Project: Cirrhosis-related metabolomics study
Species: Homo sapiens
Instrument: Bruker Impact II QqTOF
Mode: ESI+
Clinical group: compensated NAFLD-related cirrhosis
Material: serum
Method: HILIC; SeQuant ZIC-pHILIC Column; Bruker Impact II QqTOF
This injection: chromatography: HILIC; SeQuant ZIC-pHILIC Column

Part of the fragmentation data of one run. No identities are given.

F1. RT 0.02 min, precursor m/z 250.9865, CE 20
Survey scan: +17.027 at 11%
strong (>30%): 223.975 241.987 250.989
medium (5-30%): 196.964

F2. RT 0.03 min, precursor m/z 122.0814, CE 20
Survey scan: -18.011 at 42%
strong (>30%): 122.095

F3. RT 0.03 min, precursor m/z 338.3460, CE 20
strong (>30%): 90.055

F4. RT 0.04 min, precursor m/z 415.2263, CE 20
strong (>30%): 119.085

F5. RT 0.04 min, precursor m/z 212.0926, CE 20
strong (>30%): 212.092

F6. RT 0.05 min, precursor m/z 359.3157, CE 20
strong (>30%): 163.072

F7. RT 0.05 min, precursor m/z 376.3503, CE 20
strong (>30%): 85.101 341.305

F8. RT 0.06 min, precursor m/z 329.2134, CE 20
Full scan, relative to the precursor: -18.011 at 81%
strong (>30%): 91.053 149.021

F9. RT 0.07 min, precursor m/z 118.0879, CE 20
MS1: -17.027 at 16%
strong (>30%): 72.080

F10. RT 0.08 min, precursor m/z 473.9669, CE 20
strong (>30%): 473.954

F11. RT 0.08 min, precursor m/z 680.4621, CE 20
strong (>30%): 663.456 664.461
medium (5-30%): 607.390 665.452

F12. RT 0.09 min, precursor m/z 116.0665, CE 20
strong (>30%): 70.065 72.080

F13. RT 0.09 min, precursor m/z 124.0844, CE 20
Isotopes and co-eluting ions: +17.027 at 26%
strong (>30%): 84.045 122.094

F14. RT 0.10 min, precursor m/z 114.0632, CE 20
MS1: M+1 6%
strong (>30%): 70.066 114.066

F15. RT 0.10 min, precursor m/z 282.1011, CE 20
strong (>30%): 73.029 282.098

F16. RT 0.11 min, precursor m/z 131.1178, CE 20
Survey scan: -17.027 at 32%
strong (>30%): 86.097 131.116

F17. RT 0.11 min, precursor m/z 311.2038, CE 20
strong (>30%): 91.053 149.021 311.201

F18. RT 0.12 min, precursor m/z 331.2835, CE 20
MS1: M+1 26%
strong (>30%): 91.054 149.021

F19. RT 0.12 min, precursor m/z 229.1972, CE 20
strong (>30%): 67.054 81.070 95.086

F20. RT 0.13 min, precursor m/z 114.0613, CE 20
strong (>30%): 70.065 114.065

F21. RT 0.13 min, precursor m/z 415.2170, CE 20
strong (>30%): 119.084

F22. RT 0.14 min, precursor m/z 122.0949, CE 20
strong (>30%): 122.095

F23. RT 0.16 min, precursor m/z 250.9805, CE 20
strong (>30%): 196.963 223.976 241.987

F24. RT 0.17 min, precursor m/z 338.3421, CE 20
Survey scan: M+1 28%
strong (>30%): 338.342

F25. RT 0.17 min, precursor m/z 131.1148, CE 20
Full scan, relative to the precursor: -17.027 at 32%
strong (>30%): 86.096

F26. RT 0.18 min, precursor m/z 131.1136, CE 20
strong (>30%): 86.096
medium (5-30%): 131.117

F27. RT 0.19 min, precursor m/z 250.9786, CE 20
strong (>30%): 196.962 223.975 241.987

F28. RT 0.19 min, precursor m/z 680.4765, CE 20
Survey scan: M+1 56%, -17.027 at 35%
strong (>30%): 663.455 664.458
medium (5-30%): 607.392 665.463

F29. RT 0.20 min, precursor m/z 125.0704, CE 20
strong (>30%): 125.071

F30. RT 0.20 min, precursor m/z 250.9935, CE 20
strong (>30%): 196.963 223.975 241.986
